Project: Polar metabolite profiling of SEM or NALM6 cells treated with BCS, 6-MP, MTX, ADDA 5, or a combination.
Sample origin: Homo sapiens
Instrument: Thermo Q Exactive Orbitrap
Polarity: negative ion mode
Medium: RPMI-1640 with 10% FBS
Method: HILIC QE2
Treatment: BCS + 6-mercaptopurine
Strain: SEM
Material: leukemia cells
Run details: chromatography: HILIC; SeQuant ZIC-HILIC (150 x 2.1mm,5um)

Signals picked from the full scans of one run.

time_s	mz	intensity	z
157	490.881	2.5e5	-
157	547.963	2.4e5	-
157	646.988	2.4e5	1
157	337.991	2.2e5	-
157	210.024	2.1e5	-
157	220.019	2.0e5	-
157	848.606	1.7e5	-
160	237.052	2.5e6	1
160	226.019	1.7e6	-
160	259.533	1.6e6	-
160	222.982	1.3e6	-
160	150.003	1.3e6	-
160	247.073	6.9e5	1
160	515.982	6.1e5	-
160	122.009	5.5e5	-
160	461.041	4.9e5	-
160	302.061	4.9e5	-
160	413.942	4.8e5	-
160	242.177	4.7e5	-
160	272.050	4.4e5	-
160	591.159	4.2e5	-
160	490.881	3.5e5	-
160	846.592	3.2e5	-
160	277.029	3.2e5	-
160	407.002	3.1e5	-
160	245.972	3.1e5	-
160	261.937	3.0e5	-
160	236.003	2.9e5	-
160	547.964	2.8e5	1
160	552.093	2.8e5	1
160	220.019	2.7e5	-
160	397.947	2.7e5	-
160	260.050	2.5e5	-
160	290.061	2.4e5	-
160	750.549	2.3e5	-
160	426.955	2.2e5	1
160	410.960	2.2e5	-
160	522.083	2.0e5	1
160	260.034	2.0e5	-
160	792.543	1.9e5	-
160	620.042	1.6e5	-
160	742.541	1.6e5	-
165	237.052	1.5e6	1
165	222.982	1.2e6	1
168	126.013	4.7e5	-
168	260.028	3.7e5	-
168	257.982	2.7e5	-
169	222.983	2.2e6	1
169	170.003	2.1e6	1
169	237.052	1.5e6	1
169	446.972	7.9e5	-
169	461.041	3.9e5	-
169	170.010	3.0e5	-
169	310.003	2.2e5	1
169	83.014	1.8e5	-
169	220.019	1.7e5	-
169	144.032	1.6e5	-
174	222.982	8.9e5	-
175	76.988	3.9e5	-
175	73.017	3.5e5	-
178	150.003	2.4e6	-
178	121.001	2.4e6	-
178	397.947	1.6e6	1
178	366.970	1.4e6	-
178	237.052	1.4e6	1
178	446.971	1.3e6	1
178	147.021	9.0e5	-
178	122.008	9.0e5	-
178	339.030	7.8e5	-
178	155.987	6.9e5	-
178	413.942	6.2e5	1
178	107.037	5.9e5	-
178	220.019	4.3e5	-
178	407.002	4.0e5	1
178	442.932	3.9e5	1
178	107.062	2.9e5	-
178	533.992	2.4e5	-
178	175.064	2.3e5	-
178	245.972	2.3e5	-
178	153.068	2.1e5	-
178	274.003	1.9e5	-
178	118.031	1.7e5	-
179	265.029	2.0e5	-
180	80.965	2.3e6	-
180	123.058	7.7e5	-
180	87.009	6.7e5	-
180	226.019	6.3e5	1
180	353.049	5.2e5	1
180	820.575	3.8e5	1
180	138.003	3.8e5	-
180	100.040	3.6e5	-
180	181.063	3.1e5	-
180	107.026	2.3e5	-
180	846.592	2.1e5	-
180	161.048	2.0e5	-
180	192.014	2.0e5	-
180	766.544	2.0e5	-
180	97.041	1.9e5	-
180	160.053	1.9e5	-
180	113.037	1.9e5	-
180	164.048	1.8e5	-
181	260.028	3.9e5	-
181	519.069	3.2e5	1
183	90.010	3.2e5	-
183	73.017	2.9e5	-
186	446.972	1.1e6	-
187	397.947	1.4e6	-
187	150.003	1.0e6	-
187	175.026	3.7e5	-
187	192.031	2.1e5	-
187	209.058	2.0e5	-
187	399.943	1.7e5	-
189	80.965	2.4e6	-
189	94.981	2.3e6	-
189	121.031	1.1e6	-
189	129.021	9.7e5	-
189	237.052	8.3e5	1
189	396.999	4.2e5	-
189	220.019	2.2e5	-
189	91.022	2.2e5	-
189	144.032	1.6e5	-
190	106.042	2.7e6	-
192	222.982	2.3e6	-
192	378.988	1.4e6	1
192	138.021	1.4e6	-
192	490.881	8.4e5	-
192	461.908	3.1e5	-
192	564.004	2.7e5	-
192	340.014	2.4e5	1
192	545.044	2.2e5	-
192	124.995	2.1e5	-
192	202.037	2.0e5	-
192	220.019	1.9e5	-
195	76.988	3.7e5	-
195	73.017	2.8e5	-
195	90.010	2.4e5	-
197	122.992	7.6e5	-
197	228.951	3.5e5	-
200	222.982	2.6e6	1
200	107.992	7.9e5	-
200	237.052	6.5e5	-
200	180.989	6.5e5	-
200	396.999	5.8e5	1
200	166.063	2.6e5	-
200	220.019	2.2e5	-
200	141.032	1.7e5	-
205	138.021	2.1e6	-
205	290.979	1.4e6	1
205	110.037	4.2e5	-
205	287.997	3.5e5	-
205	152.037	3.3e5	-
205	166.055	3.0e5	-
205	135.946	1.7e5	-
206	378.988	2.3e6	1
206	322.980	1.1e6	-
206	117.021	7.4e5	-
206	97.041	3.0e5	-
206	161.010	3.0e5	-
206	114.021	2.6e5	-
206	106.997	2.1e5	-
206	220.019	2.0e5	-
206	129.032	1.7e5	-
209	151.053	1.8e6	-
209	132.058	8.7e5	-
209	89.024	8.2e5	-
209	148.053	8.1e5	-
209	91.030	7.5e5	-
209	134.037	7.3e5	-
209	122.037	6.7e5	-
209	237.052	5.3e5	-
209	163.064	5.3e5	-
209	163.053	5.2e5	-
209	133.053	5.0e5	-
209	92.025	4.8e5	-
209	136.995	4.5e5	-
209	82.041	4.3e5	-
209	150.069	3.8e5	-
209	118.043	3.8e5	-
209	119.026	3.5e5	-
209	175.063	3.2e5	-
209	108.021	3.0e5	-
209	162.068	2.7e5	-
209	147.069	2.5e5	-
209	138.069	2.4e5	-
209	209.003	2.2e5	-
209	161.048	2.0e5	-
209	153.989	2.0e5	-
209	187.063	1.9e5	-
209	177.998	1.8e5	-
210	222.982	1.9e6	-
210	446.971	5.3e5	1
210	286.057	1.8e5	-
211	322.980	2.4e6	-
211	152.973	2.4e6	-
211	150.003	2.3e6	-
211	167.990	2.2e6	-
211	151.965	1.7e6	-
211	124.000	1.7e6	-
211	490.881	1.7e6	1
211	245.972	1.2e6	-
